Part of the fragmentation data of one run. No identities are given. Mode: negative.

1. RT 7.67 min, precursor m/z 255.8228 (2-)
```
- 219.8455, 999
- 201.8344, 18
- 255.8217, 18
- 217.8497, 17
- 112.9848, 16
```

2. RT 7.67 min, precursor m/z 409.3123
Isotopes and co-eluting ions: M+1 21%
```
- 409.3125, 999
- 126.8803, 38
- 60.9256, 32
- 388.9972, 26
- 368.9879, 24
- 125.8722, 22
- 340.9868, 18
- 329.0009, 16
- 96.9592, 16
- 60.9286, 16
- 131.9986, 15
- 171.1097, 15
- 54.0086, 14
- 95.9989, 14
- 144.8747, 13
```

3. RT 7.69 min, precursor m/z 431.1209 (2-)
```
- 231.0753, 999
- 199.0375, 631
- 173.0580, 452
- 215.9803, 181
- 431.1177, 169
- 411.0038, 116
- 390.9905, 90
- 171.0558, 69
- 143.0494, 68
- 231.0106, 67
- 215.9499, 64
- 160.8411, 59
- 301.7065, 46
- 60.9335, 40
- 350.9903, 39
- 125.0957, 38
- 60.7414, 36
- 175.0446, 32
- 301.6378, 32
- 70.3296, 31
- 241.8077, 30
- 57.0083, 30
```

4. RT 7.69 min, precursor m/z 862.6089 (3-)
```
- 217.5096, 999
```

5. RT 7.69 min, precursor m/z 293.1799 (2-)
```
- 293.1797, 999
- 96.9592, 465
- 272.9975, 46
- 252.9892, 41
- 60.9265, 23
- 92.9949, 14
- 193.1590, 13
- 206.9874, 13
- 216.9905, 12
- 242.9883, 11
- 229.8658, 11
- 103.9194, 11
- 264.9879, 11
- 301.1311, 10
- 185.0025, 10
- 97.5926, 10
- 164.8354, 10
- 196.3415, 10
- 224.9963, 10
- 54.4706, 8
```

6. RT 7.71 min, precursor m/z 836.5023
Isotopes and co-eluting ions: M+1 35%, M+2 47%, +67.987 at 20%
```
- 301.2177, 999
- 277.2177, 882
- 702.6306, 772
- 60.9278, 754
- 70.0303, 341
```

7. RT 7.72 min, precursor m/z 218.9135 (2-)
```
- 160.8416, 999
- 174.9893, 772
- 178.9924, 372
- 199.0001, 368
- 198.9808, 322
- 201.8347, 279
- 170.9871, 277
- 190.9917, 221
- 129.8667, 201
- 132.9900, 154
- 175.0365, 126
- 158.8929, 119
- 199.0178, 118
- 184.8751, 100
- 60.5750, 91
- 201.8794, 83
- 154.9910, 80
- 61.9871, 80
- 114.8751, 76
- 127.8689, 75
- 60.2999, 75
- 142.8970, 66
```

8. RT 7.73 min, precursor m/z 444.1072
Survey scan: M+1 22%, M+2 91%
```
- 160.8416, 999
- 444.1065, 392
- 162.8386, 41
- 301.7091, 33
- 60.9301, 29
- 409.1376, 25
- 125.8729, 15
- 299.1762, 15
```

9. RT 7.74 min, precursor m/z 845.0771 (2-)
```
- 845.0777, 999
- 347.2590, 136
- 701.5621, 52
- 348.2603, 40
- 615.3249, 36
- 580.9941, 35
- 603.0370, 32
- 162.8387, 30
- 810.5561, 28
- 429.7398, 27
- 241.9455, 26
- 213.4588, 25
- 144.7347, 23
- 133.5958, 22
```

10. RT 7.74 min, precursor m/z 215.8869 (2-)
```
- 125.8725, 999
- 157.8626, 293
- 126.8805, 87
- 219.1052, 45
- 170.8705, 31
- 122.8936, 18
- 60.5735, 18
- 61.9874, 17
- 172.9928, 16
- 156.8949, 15
- 127.8705, 13
- 135.9015, 11
- 79.2532, 11
- 122.0396, 10
```

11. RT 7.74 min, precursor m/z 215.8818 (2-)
```
- 125.8725, 999
- 157.8626, 293
- 126.8804, 79
- 219.0886, 57
- 170.8705, 34
- 184.8574, 24
- 183.4437, 14
- 51.6585, 14
- 61.9874, 14
- 60.5712, 13
- 75.3197, 13
- 76.0326, 13
- 174.9036, 13
- 110.2934, 13
- 136.6311, 13
- 76.7375, 13
- 122.8936, 13
- 87.5539, 12
- 86.8398, 11
- 76.9995, 11
```

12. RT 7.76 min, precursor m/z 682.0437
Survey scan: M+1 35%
```
- 453.0336, 999
- 682.0429, 545
- 213.0147, 387
- 143.0103, 153
- 650.0508, 132
- 125.0964, 128
- 60.9244, 65
- 60.9315, 63
- 171.1020, 62
- 251.9612, 49
- 512.0909, 49
- 108.0136, 49
- 80.0247, 44
- 331.1012, 42
```

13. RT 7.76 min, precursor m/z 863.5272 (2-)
```
- 435.0181, 999
- 710.9643, 769
- 711.1040, 626
- 1156.6927, 370
- 650.0609, 369
- 283.1352, 340
- 230.7397, 329
- 580.0507, 327
- 225.9599, 321
- 407.4044, 317
- 407.6951, 315
- 367.0151, 313
- 444.9687, 309
- 742.2722, 302
```

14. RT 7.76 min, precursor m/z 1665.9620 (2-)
```
- 301.7040, 999
- 702.5823, 698
- 1405.9429, 503
- 163.7253, 434
- 157.6379, 372
- 839.9295, 370
- 1011.2546, 358
- 237.6339, 346
- 470.4839, 332
- 494.2170, 332
- 124.6786, 329
- 369.0017, 323
```

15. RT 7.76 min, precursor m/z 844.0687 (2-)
```
- 844.0720, 999
- 347.2587, 451
- 702.3855, 116
- 365.2704, 96
- 305.2466, 94
- 810.5600, 90
- 281.2458, 84
- 160.8423, 81
- 120.9788, 75
- 782.6022, 74
- 477.4761, 74
- 163.1140, 65
```

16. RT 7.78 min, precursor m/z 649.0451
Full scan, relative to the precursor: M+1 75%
```
- 649.0464, 999
- 435.0226, 216
- 629.0396, 27
- 213.0145, 20
- 367.0202, 20
- 580.0529, 19
- 238.0215, 15
- 347.0125, 15
- 436.0319, 15
- 245.9744, 13
- 102.9683, 12
```

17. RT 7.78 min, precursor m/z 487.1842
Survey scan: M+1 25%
```
- 259.1068, 999
- 73.0397, 836
- 487.1828, 576
- 173.0585, 135
- 85.0399, 89
- 60.9270, 66
- 406.9996, 47
- 146.8689, 38
- 426.9850, 35
- 313.1201, 34
```

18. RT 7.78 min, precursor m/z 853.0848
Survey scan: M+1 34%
```
- 215.7837, 999
- 853.0851, 326
- 78.9579, 123
- 152.9953, 121
- 216.1532, 91
- 498.1779, 86
- 162.2046, 80
- 161.9121, 80
- 161.9281, 80
```

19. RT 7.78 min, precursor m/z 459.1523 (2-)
```
- 245.0908, 999
- 459.1511, 261
- 218.7013, 59
- 218.6760, 30
- 160.8410, 25
- 162.8392, 24
- 60.5849, 22
- 438.9841, 22
- 93.1044, 21
- 210.0558, 20
- 338.9855, 19
- 185.0584, 19
- 175.9418, 18
- 254.0248, 18
- 74.7535, 16
- 115.9174, 15
- 50.2034, 15
- 140.9567, 15
```

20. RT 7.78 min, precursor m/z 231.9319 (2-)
```
- 175.9414, 999
- 99.9248, 848
- 187.9413, 596
- 115.9198, 588
- 116.9277, 518
- 127.8697, 480
- 186.9341, 461
- 143.9515, 427
- 142.9435, 375
- 100.9326, 355
- 129.9353, 318
- 84.9376, 208
- 144.9232, 208
- 218.6809, 191
- 181.8971, 148
- 159.8593, 146
- 157.9302, 115
- 147.9460, 110
- 218.9233, 106
- 141.9355, 79
- 85.9457, 76
- 128.9277, 73
```

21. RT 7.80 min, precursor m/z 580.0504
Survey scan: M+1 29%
```
- 580.0502, 999
- 367.0356, 85
- 560.0401, 28
- 60.9271, 21
- 559.0367, 19
- 491.0475, 16
- 156.0367, 8
- 471.0178, 8
- 334.2065, 8
- 216.9329, 7
- 201.1359, 7
- 100.9019, 7
- 394.6590, 7
- 61.9573, 6
```

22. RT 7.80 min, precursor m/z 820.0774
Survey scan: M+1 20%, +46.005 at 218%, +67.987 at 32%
```
- 820.0786, 999
- 219.1249, 561
- 275.2017, 189
- 529.1986, 168
- 284.9158, 157
- 706.5016, 157
- 200.8885, 155
- 547.1559, 150
- 253.0283, 129
```

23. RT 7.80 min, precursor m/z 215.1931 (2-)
```
- 125.8724, 999
- 157.8625, 271
- 194.9877, 234
- 182.8592, 206
- 166.9926, 142
- 126.8805, 72
- 219.1089, 65
- 159.0424, 55
- 122.8936, 53
- 128.9954, 51
- 153.1280, 45
- 170.8710, 40
- 195.0064, 39
- 219.1348, 37
- 116.9952, 37
- 197.1178, 36
- 157.8489, 36
- 60.5732, 34
- 164.9959, 28
- 167.0080, 22
- 186.8974, 20
- 60.1849, 20
```

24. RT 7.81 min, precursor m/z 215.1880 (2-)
```
- 125.8724, 999
- 157.8624, 281
- 194.9873, 234
- 182.8591, 187
- 166.9924, 124
- 126.8802, 81
- 128.9947, 75
- 60.9263, 57
- 159.0421, 45
- 122.8931, 45
- 195.0061, 44
- 170.8705, 38
- 153.1284, 34
- 116.9950, 34
- 171.1025, 27
- 197.1180, 25
- 167.0081, 24
- 127.8695, 24
- 186.8972, 22
- 147.0050, 21
- 175.0007, 20
- 78.0717, 19
```

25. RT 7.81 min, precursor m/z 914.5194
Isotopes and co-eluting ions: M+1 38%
```
- 112.9847, 999
- 301.7076, 617
- 702.7412, 306
- 68.9946, 305
- 702.6235, 283
```

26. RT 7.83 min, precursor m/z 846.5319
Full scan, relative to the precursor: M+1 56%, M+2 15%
```
- 301.2179, 999
- 277.2177, 813
- 218.1278, 450
- 257.2300, 200
- 78.9580, 98
- 216.2239, 86
- 759.0210, 85
- 642.6102, 82
- 133.0768, 81
- 168.0433, 77
- 112.8791, 67
- 184.8218, 65
- 175.9078, 65
- 215.7641, 62
```

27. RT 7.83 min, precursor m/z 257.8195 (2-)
```
- 221.8425, 999
- 219.8455, 435
- 257.8181, 22
- 203.8319, 15
- 60.9265, 13
```

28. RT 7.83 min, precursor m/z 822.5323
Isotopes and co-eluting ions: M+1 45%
```
- 277.2177, 999
- 60.9277, 128
- 702.7755, 97
- 450.5386, 52
- 418.7770, 50
- 251.2427, 49
- 317.9351, 45
```

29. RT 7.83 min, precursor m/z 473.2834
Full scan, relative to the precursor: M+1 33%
```
- 473.2828, 999
- 452.9796, 54
- 412.9901, 50
- 433.0077, 34
```

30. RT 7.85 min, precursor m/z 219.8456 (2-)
```
- 219.8455, 999
- 160.8416, 104
- 201.8344, 25
- 129.8664, 14
- 202.8866, 12
- 184.8759, 12
- 159.8933, 10
- 201.8788, 9
```

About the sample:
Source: Danio rerio
Acquired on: Thermo Q Exactive HF-X Orbitrap
Material: muscle
Time: 4 weeks
Genotype: tango2 mutant
Method: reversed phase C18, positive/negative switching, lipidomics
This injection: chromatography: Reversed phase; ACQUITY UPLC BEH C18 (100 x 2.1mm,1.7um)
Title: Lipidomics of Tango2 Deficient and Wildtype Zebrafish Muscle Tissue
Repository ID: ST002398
